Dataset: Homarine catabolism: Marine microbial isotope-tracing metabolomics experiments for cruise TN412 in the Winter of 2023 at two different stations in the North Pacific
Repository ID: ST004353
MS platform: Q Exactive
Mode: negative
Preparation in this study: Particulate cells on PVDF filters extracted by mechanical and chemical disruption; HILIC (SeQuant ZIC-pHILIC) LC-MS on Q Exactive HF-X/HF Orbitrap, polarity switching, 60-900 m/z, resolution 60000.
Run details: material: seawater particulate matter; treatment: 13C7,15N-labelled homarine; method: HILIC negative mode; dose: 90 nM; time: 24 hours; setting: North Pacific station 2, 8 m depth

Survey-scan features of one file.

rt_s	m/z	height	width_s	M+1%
95	117.019	3.8e4	10	-
96	122.035	2.8e5	40	-
96	173.046	8.1e4	6	-
96	188.057	6.7e4	7	-
96	79.029	6.1e4	51	-
96	173.005	5.9e4	8	-
96	114.935	5.8e4	6	-
96	169.123	4.7e4	12	-
97	134.035	3.1e5	41	-
97	147.067	2.7e5	8	-
97	144.056	1.7e5	13	-
97	121.040	1.3e5	33	-
97	116.024	1.3e5	13	-
97	173.118	1.0e5	8	-
97	61.027	7.7e4	24	-
97	174.067	6.6e4	55	-
97	203.093	5.8e4	42	-
97	201.078	5.0e4	9	-
97	134.059	4.6e4	5	-
97	164.046	4.3e4	14	-
97	176.057	3.3e4	5	-
97	90.009	2.0e5	14	-
97	96.056	1.7e5	13	-
97	108.056	1.4e5	45	-
97	173.083	1.3e5	5	-
97	89.013	1.2e5	12	-
97	172.062	1.2e5	6	-
97	119.060	1.2e5	6	-
97	161.083	9.9e4	14	-
97	288.998	6.4e4	4	-
97	123.067	6.4e4	37	-
97	199.134	5.4e4	15	-
97	146.024	4.4e4	20	-
97	169.051	4.3e4	10	-
97	143.035	3.5e4	11	-
97	103.028	3.5e4	8	-
98	165.091	5.4e4	4	-
98	117.045	5.3e4	9	-
98	194.043	4.5e4	6	-
98	165.040	4.4e4	13	-
98	112.998	3.9e4	8	-
98	137.046	3.5e4	13	-
99	300.980	1.4e5	8	-
99	471.943	9.4e4	17	-
99	155.107	3.5e4	6	-
100	272.019	7.5e4	98	-
100	199.097	7.3e4	7	-
100	272.260	4.3e4	9	-
100	82.960	3.5e4	6	-
101	61.017	3.3e5	5	-
101	227.092	3.7e4	7	-
101	325.184	3.4e4	9	-
102	127.050	5.8e4	56	-
102	89.042	5.6e4	6	-
102	61.037	4.5e4	8	-
102	149.082	4.4e4	13	-
102	176.082	4.3e4	17	-
102	146.054	3.8e4	9	-
102	191.057	3.6e4	16	-
103	271.086	7.6e4	5	-
103	204.089	5.3e4	26	-
103	239.106	4.6e4	30	-
103	196.062	4.6e4	15	-
103	139.050	4.4e4	7	-
103	110.024	4.2e4	20	-
104	319.140	3.1e5	9	16
104	101.060	1.3e5	11	-
104	173.023	7.7e4	4	-
104	159.102	5.6e4	5	-
104	119.049	5.1e4	8	-
104	114.935	4.6e4	8	-
104	115.050	4.5e4	11	-
104	185.118	3.6e4	14	-
105	153.091	5.1e4	8	-
106	179.034	8.6e4	7	-
107	163.076	5.1e4	13	-
107	351.218	4.1e4	9	-
108	210.059	2.5e5	26	-
108	214.968	1.6e5	6	-
109	214.081	1.9e5	50	-
109	93.008	1.9e5	29	-
109	226.054	1.2e5	20	-
109	187.062	1.1e5	26	-
109	185.083	9.3e4	17	-
109	216.965	7.3e4	6	-
109	142.040	7.0e4	4	-
109	165.019	6.4e4	9	-
109	112.998	6.1e4	17	-
109	401.370	5.9e4	10	-
109	141.091	5.9e4	10	-
109	212.132	5.7e4	18	-
109	201.078	5.5e4	8	-
109	188.057	5.5e4	11	-
109	283.630	5.1e4	61	-
109	228.089	5.0e4	10	-
109	237.089	4.6e4	17	-
109	685.776	3.7e4	6	-
110	151.039	9.1e4	12	-
110	160.051	8.7e4	52	-
110	160.083	6.8e4	9	-
110	188.093	6.8e4	30	-
110	212.236	6.2e4	6	-
110	121.059	5.5e4	16	-
110	211.912	8.4e4	9	-
110	87.008	4.5e4	32	-
111	76.987	1.7e5	20	-
111	84.008	9.7e4	13	-
111	68.024	7.0e4	7	-
111	93.045	5.9e4	41	-
111	123.019	4.9e4	17	-
111	124.047	4.2e4	18	-
112	114.935	5.8e4	15	-
113	243.172	6.8e4	12	-
113	197.082	6.6e4	12	-
113	473.283	6.2e4	25	-
113	82.960	4.0e4	12	-
113	85.040	3.6e4	8	-
113	221.154	3.6e4	17	-
114	117.091	1.2e5	38	-
114	206.046	1.0e5	166	-
114	61.027	7.5e4	20	-
114	212.018	6.0e4	41	-
114	80.916	5.9e4	5	-
115	242.176	2.9e5	9	-
115	135.067	2.0e5	7	-
115	162.067	1.9e5	26	-
115	161.046	9.6e4	23	-
115	201.149	7.7e4	6	-
115	148.062	7.5e4	10	-
115	115.029	7.1e4	11	-
115	134.059	6.0e4	14	-
115	176.082	5.4e4	11	-
116	172.062	1.5e5	19	-
116	119.024	8.4e4	8	-
116	124.001	8.1e4	30	-
116	135.030	6.3e4	5	-
116	164.046	5.7e4	15	-
116	155.035	5.2e4	6	-
116	117.020	4.9e4	20	-
117	207.012	2.5e5	6	-
117	114.019	1.2e5	26	-
117	145.086	9.9e4	5	-
118	112.984	1.0e5	5	-
119	173.118	5.4e4	5	-
119	283.637	5.1e4	104	-
119	243.179	4.9e4	7	-
119	183.102	4.7e4	18	-
119	325.185	3.8e4	6	-
119	211.278	3.3e4	6	-
120	71.013	4.7e4	6	-
121	227.092	7.9e4	9	-
121	68.024	5.1e4	6	-
121	685.777	3.5e4	10	-
122	120.019	5.7e4	59	-
122	212.876	3.5e4	5	-
122	61.005	6.2e4	5	-
123	300.182	1.4e5	9	-
123	229.156	7.3e4	13	-
123	61.037	6.4e4	16	-
123	471.943	5.0e4	12	-
124	110.035	3.2e5	49	-
124	159.067	3.2e5	5	-
124	124.051	2.7e5	29	-
124	186.078	2.7e5	27	-
124	224.985	1.8e5	7	-
124	189.078	1.7e5	15	-
124	177.078	1.6e5	34	-
124	61.002	1.6e5	11	-
124	161.083	1.5e5	13	-
124	162.078	1.2e5	20	-
124	133.040	1.1e5	21	-
124	190.073	1.1e5	15	-
124	210.078	8.7e4	11	-
124	117.045	8.3e4	22	-
124	76.003	8.0e4	14	-
124	61.027	7.6e4	10	-
124	183.067	7.5e4	14	-
124	158.072	6.7e4	28	-
124	139.050	6.6e4	10	-
124	203.093	6.6e4	14	-
124	80.916	6.3e4	56	-
124	211.073	6.2e4	8	-
124	191.093	6.0e4	15	-
124	174.067	5.9e4	17	-
124	137.046	5.5e4	8	-
124	119.048	4.8e4	6	-
124	114.935	4.7e4	13	-
124	227.105	4.2e4	8	-
125	199.007	9.4e4	6	-
125	94.040	7.2e4	20	-
125	179.034	6.1e4	7	-
125	110.024	5.2e4	29	-
125	206.163	3.5e4	12	-
126	171.102	1.5e5	17	-
126	61.036	7.6e4	35	-
126	375.130	5.9e4	7	-
126	148.112	5.2e4	53	-
127	193.108	1.2e5	6	-
127	137.023	1.1e5	5	-
127	239.140	6.1e4	23	-
